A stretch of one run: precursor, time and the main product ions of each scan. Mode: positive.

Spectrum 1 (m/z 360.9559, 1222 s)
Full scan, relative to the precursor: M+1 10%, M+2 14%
104.992 100
129.018 15
296.880 4

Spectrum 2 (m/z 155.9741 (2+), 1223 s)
132.958 100
150.969 73
111.984 37
70.958 32
110.071 29
155.974 10
72.937 9
88.968 7
129.995 7
173.985 6

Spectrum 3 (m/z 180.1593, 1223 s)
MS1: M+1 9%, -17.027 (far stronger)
137.108 100
169.194 70
169.200 69

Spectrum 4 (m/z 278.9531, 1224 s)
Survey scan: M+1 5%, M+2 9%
104.992 100
163.967 6
149.023 5

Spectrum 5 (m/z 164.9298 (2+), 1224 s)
164.930 100
62.982 39
142.035 12
119.019 8
109.101 4
120.966 2
95.085 2
91.621 2

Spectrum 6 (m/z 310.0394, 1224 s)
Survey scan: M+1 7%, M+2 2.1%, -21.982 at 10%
168.964 100
228.037 21
86.096 5

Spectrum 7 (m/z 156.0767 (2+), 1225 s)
132.958 100
150.969 78
110.071 47
111.984 37
70.958 33
156.077 10
72.937 8
88.968 8
129.995 7
173.985 5
90.948 4

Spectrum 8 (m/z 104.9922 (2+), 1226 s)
87.044 100
114.688 64
55.737 58
64.392 57
77.892 56
90.577 55
50.190 55
70.225 54
78.628 54
95.021 52
88.377 50
50.545 49
55.305 49
70.343 49
76.587 49
58.734 48
91.147 48
64.060 48

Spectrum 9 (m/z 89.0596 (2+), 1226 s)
89.060 100
72.044 12
87.004 5
72.081 5
91.623 5
58.029 3
64.569 3
83.689 2
66.671 2
53.531 2
50.825 2

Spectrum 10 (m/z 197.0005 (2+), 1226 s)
150.969 100
155.974 94
111.984 81
173.985 77
132.958 77
129.995 27
70.958 15
88.968 7
72.937 4
113.964 4

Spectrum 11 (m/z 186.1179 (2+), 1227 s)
86.096 100
124.938 80
138.055 77
127.004 66
144.066 45
186.118 33
126.055 32
60.081 21
88.103 17
168.066 10
98.060 10
126.003 7
96.044 7
84.044 6
97.028 5
85.065 5
109.028 5
88.039 4

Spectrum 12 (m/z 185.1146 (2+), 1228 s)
87.100 100
185.115 49
125.000 47
126.003 31
61.084 11
60.081 10
98.984 4

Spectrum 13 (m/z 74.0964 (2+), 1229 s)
74.096 100
56.050 3
57.034 2

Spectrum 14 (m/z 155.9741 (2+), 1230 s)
110.071 100
132.958 24
150.969 19
111.984 9
70.958 7
95.060 6

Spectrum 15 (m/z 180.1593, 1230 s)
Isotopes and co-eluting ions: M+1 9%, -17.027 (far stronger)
99.055 100
99.092 96
164.041 94
60.969 83
88.022 80
59.954 72

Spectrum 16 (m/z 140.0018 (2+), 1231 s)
98.975 100
116.986 80
134.996 41
56.965 13
74.096 6

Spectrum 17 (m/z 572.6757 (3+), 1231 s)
129.102 100
183.149 95
211.144 52
199.108 37
342.239 29
503.776 26
245.186 23
820.404 19
1119.628 18
517.773 18
404.724 17
808.440 16
594.311 16
1049.622 16
227.103 15
1006.538 14
169.134 14
460.240 13

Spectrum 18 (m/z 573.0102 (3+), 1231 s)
129.102 100
183.149 95
211.144 51
199.108 34
342.238 32
503.775 23
245.186 21
227.103 19
504.277 18
1049.623 18
518.276 17
1119.622 15
517.772 15
594.312 14
820.407 13
1178.665 13
405.225 13
1006.538 12

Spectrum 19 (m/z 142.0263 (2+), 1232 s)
57.070 100
55.055 44
60.045 15
119.019 15
118.967 14
142.026 11
101.096 10
83.085 10

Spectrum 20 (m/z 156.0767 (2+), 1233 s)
110.071 100
156.077 19
132.958 13
150.969 10
95.060 6
111.984 5
70.958 4

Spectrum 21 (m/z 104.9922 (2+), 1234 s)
87.044 100
91.621 83
91.624 59
61.029 32
79.054 28
95.049 25
72.344 17
96.417 17
65.112 16
121.961 16
82.355 16
86.498 16
78.299 16
80.179 15
51.683 15
89.427 15
63.726 13

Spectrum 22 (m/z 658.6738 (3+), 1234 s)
539.341 100
739.456 77
138.055 76
440.273 66
136.076 64
216.134 53
893.530 49
836.508 47
652.424 44
411.246 39
423.246 38
980.563 37
303.214 35
277.140 33
312.178 33
274.092 32
611.360 32
139.058 28

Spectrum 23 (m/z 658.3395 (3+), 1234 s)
138.055 100
539.342 82
739.457 62
440.273 59
136.076 54
216.134 49
836.508 47
274.092 41
893.529 40
168.066 39
411.246 39
980.564 38
652.424 35
423.246 34
139.058 31
204.087 31
303.214 30
312.177 27

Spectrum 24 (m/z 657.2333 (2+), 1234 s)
138.055 100
168.066 29
167.034 18
274.092 16
126.055 15
121.028 14
197.045 14
186.076 13
204.087 13
144.066 8
179.034 7
214.071 6
196.061 5
60.045 5
215.055 4
232.081 4
96.044 4

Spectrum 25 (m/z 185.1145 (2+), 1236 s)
87.100 100
125.000 47
126.003 28
185.115 22
61.084 14
60.081 9

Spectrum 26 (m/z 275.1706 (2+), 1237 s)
84.081 100
129.102 26
101.107 10
147.076 9
130.050 6
258.145 5

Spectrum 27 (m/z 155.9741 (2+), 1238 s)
110.071 100
132.958 9
150.969 7
95.060 6

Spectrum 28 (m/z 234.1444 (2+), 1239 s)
84.081 100
129.102 19
130.086 9
147.113 8
234.145 6
101.107 6
217.118 4

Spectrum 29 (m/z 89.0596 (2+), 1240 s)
89.060 100
72.044 20
58.029 13
72.081 4
55.055 3
71.069 3
87.031 3
59.766 3
84.375 2
59.489 2
93.624 2
90.567 2
69.764 2

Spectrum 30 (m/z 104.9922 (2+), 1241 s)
87.044 100
95.049 40
117.965 23
103.054 22
61.029 21
69.677 20
85.114 20
122.993 19
92.983 19
63.133 18
58.430 15
54.054 15

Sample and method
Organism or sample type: Mus musculus
MS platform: Thermo Exactive Plus Orbitrap
This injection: material: bone marrow-derived macrophages; method: HILIC, positive mode; genotype: wild type; treatment: LPS; time: 9 h; chromatography: HILIC; XBridge BEH Amide (150 x 2.1mm, 2.5um)
Title: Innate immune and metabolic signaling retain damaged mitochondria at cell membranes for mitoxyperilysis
